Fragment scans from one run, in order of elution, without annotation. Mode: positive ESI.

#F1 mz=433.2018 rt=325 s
- 83.050	8
- 107.086	7
- 111.044	16
- 119.086	66
- 120.089	14
- 129.055	7
- 135.080	23
- 136.084	5
- 155.070	100
- 156.073	10
- 173.081	21
- 217.107	16
- 389.180	8
- 433.206	33

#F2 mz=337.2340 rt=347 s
- 87.045	7
- 89.061	18
- 247.125	6
- 337.235	100

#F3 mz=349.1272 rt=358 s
- 79.040	3
- 90.973	4
- 90.978	24
- 116.923	4
- 155.071	12
- 173.071	17
- 349.127	100

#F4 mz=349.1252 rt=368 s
- 82.946	3
- 90.978	18
- 109.102	3
- 145.039	3
- 155.072	13
- 173.070	7
- 174.074	3
- 232.264	3
- 309.180	5
- 327.189	14
- 349.126	100

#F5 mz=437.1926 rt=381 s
- 89.061	23
- 94.124	5
- 140.070	9
- 149.025	7
- 155.072	13
- 156.075	9
- 200.240	32
- 201.243	9
- 217.112	6
- 437.194	100

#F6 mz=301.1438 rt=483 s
- 81.071	59
- 95.087	91
- 109.102	100
- 133.103	69
- 159.119	53
- 214.843	47
- 257.192	58
- 257.228	66
- 283.211	51

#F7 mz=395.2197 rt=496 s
- 116.972	33
- 116.985	26
- 158.995	31
- 173.011	62
- 174.992	77
- 177.008	47
- 187.029	26
- 189.006	85
- 203.021	27
- 313.168	25
- 331.177	100
- 333.173	33
- 349.188	88
- 367.199	28

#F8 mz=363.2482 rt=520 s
- 81.071	3
- 83.087	3
- 89.061	3
- 90.978	4
- 95.087	8
- 139.001	3
- 149.023	100
- 150.029	10
- 158.966	4
- 200.237	16
- 251.129	14
- 252.130	2
- 317.286	4
- 340.168	4

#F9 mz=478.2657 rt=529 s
- 98.986	100
- 109.846	4
- 134.835	5
- 155.070	30
- 173.083	5
- 200.239	16
- 283.336	4
- 408.934	4
- 411.169	8
- 433.215	21

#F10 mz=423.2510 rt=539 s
- 116.972	30
- 158.995	32
- 173.011	49
- 174.990	78
- 177.008	44
- 185.011	24
- 187.029	23
- 189.006	89
- 191.004	22
- 203.021	27
- 341.198	29
- 359.208	100
- 361.205	30
- 377.220	65

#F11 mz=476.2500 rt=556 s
- 98.985	76
- 155.072	61
- 173.083	13
- 200.221	12
- 200.237	83
- 201.243	12
- 235.055	23
- 291.114	48
- 347.176	100
- 348.188	26
- 403.248	36
- 404.249	11
- 433.205	51
- 459.311	11

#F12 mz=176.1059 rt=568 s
- 82.053	29
- 93.045	10
- 94.053	15
- 95.061	24
- 110.071	9
- 134.071	59
- 135.067	18
- 135.079	100
- 136.074	12
- 136.086	19
- 137.082	9
- 149.082	8
- 161.082	8
- 176.106	58

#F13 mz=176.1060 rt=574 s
- 82.053	31
- 93.045	8
- 94.053	15
- 95.061	22
- 108.068	9
- 122.071	7
- 134.071	52
- 135.067	13
- 135.079	100
- 136.074	8
- 136.086	15
- 137.082	8
- 161.082	9
- 176.106	65

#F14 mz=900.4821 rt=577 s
- 87.045	4
- 89.061	13
- 91.058	3
- 95.016	12
- 103.076	100
- 104.080	6
- 117.092	3
- 133.088	8
- 147.047	9
- 147.103	15
- 167.057	2
- 225.047	6
- 299.064	4
- 447.353	2

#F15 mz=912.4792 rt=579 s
- 87.045	3
- 89.060	15
- 91.059	3
- 95.017	8
- 103.076	100
- 104.080	4
- 107.054	3
- 133.087	7
- 147.049	9
- 147.102	23
- 191.076	3
- 225.046	7
- 227.024	3
- 299.066	3

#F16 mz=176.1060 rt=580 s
- 82.053	33
- 93.045	7
- 94.053	15
- 95.061	22
- 108.069	9
- 120.056	7
- 122.071	6
- 134.071	54
- 135.079	100
- 136.074	6
- 136.086	12
- 153.090	6
- 161.082	9
- 176.106	63

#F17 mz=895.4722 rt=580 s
- 89.061	12
- 91.059	2
- 95.017	8
- 103.076	100
- 104.080	5
- 117.092	2
- 133.086	10
- 145.069	2
- 147.049	7
- 147.101	17
- 167.057	3
- 225.045	4
- 270.318	2

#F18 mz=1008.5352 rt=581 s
- 87.045	5
- 89.061	11
- 91.059	4
- 95.017	6
- 103.076	100
- 104.080	5
- 133.088	5
- 147.047	7
- 147.101	20
- 167.058	3
- 195.052	2
- 225.046	6
- 299.066	3

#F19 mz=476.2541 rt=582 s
- 85.077	2
- 87.093	2
- 98.985	100
- 155.070	16
- 173.083	6
- 200.240	14
- 217.111	5
- 389.183	3
- 433.205	14
- 434.217	2

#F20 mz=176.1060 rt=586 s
- 82.053	31
- 93.045	8
- 94.053	15
- 95.061	20
- 108.068	10
- 120.056	6
- 122.071	5
- 134.071	54
- 135.079	100
- 136.086	11
- 137.082	5
- 153.089	6
- 161.082	9
- 176.106	57

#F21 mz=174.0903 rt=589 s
- 82.053	27
- 83.061	7
- 92.037	31
- 93.045	13
- 94.053	14
- 95.061	13
- 108.068	8
- 111.056	8
- 128.143	12
- 133.063	31
- 134.071	59
- 135.079	100
- 148.087	8
- 174.090	83

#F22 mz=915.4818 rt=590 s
- 89.061	12
- 91.059	5
- 95.017	7
- 103.076	100
- 104.080	2
- 133.087	6
- 145.069	3
- 147.049	6
- 147.103	20
- 167.057	5
- 225.046	5
- 299.065	2
- 447.352	3

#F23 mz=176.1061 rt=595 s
- 82.053	25
- 93.045	7
- 94.053	14
- 95.061	18
- 108.068	7
- 120.056	5
- 134.071	53
- 135.079	100
- 136.074	6
- 136.086	11
- 137.082	5
- 153.090	6
- 161.082	7
- 176.106	54

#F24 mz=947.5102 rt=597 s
- 87.046	4
- 89.060	10
- 91.059	2
- 95.017	6
- 103.076	100
- 104.080	5
- 133.086	8
- 147.049	7
- 147.102	23
- 225.046	6
- 299.066	5
- 359.031	2
- 447.353	2

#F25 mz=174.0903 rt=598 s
- 82.053	26
- 92.037	40
- 93.045	16
- 94.053	17
- 95.061	15
- 107.061	8
- 108.068	8
- 128.143	17
- 132.056	9
- 133.064	35
- 134.071	69
- 135.079	100
- 148.087	10
- 174.090	85

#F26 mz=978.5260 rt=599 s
- 89.060	10
- 91.058	5
- 95.017	8
- 103.076	100
- 104.080	4
- 133.088	6
- 147.047	7
- 147.101	15
- 167.058	3
- 195.053	3
- 225.043	6
- 227.026	3
- 299.067	4
- 359.034	3

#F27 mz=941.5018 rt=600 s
- 87.045	5
- 89.060	13
- 91.059	6
- 95.016	9
- 103.076	100
- 104.080	5
- 117.092	3
- 133.088	8
- 147.049	6
- 147.103	20
- 225.046	5
- 227.025	2

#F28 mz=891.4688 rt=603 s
- 89.061	13
- 91.059	3
- 95.017	9
- 103.076	100
- 104.080	7
- 117.092	3
- 133.088	7
- 147.047	8
- 147.103	17
- 167.057	3
- 195.052	2
- 225.046	7
- 299.065	3
- 359.034	2

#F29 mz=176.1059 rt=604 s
- 82.053	34
- 93.045	8
- 94.053	17
- 95.061	23
- 108.068	9
- 120.056	7
- 134.071	58
- 135.079	100
- 136.074	5
- 136.085	11
- 137.082	5
- 153.090	6
- 161.082	10
- 176.106	59

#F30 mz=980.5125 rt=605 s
- 87.045	2
- 89.061	13
- 91.059	5
- 95.017	9
- 103.076	100
- 104.080	6
- 117.092	3
- 133.088	5
- 147.049	7
- 147.104	19
- 225.045	5
- 227.025	2
- 299.066	6
- 359.034	3

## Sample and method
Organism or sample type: Homo sapiens
MS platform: Q Exactive
Study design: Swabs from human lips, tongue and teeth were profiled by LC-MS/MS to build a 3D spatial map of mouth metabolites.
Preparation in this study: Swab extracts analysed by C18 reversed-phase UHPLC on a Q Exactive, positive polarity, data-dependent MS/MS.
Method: C18 RP-UHPLC, Q Exactive, positive mode
Material: mouth swab
Project: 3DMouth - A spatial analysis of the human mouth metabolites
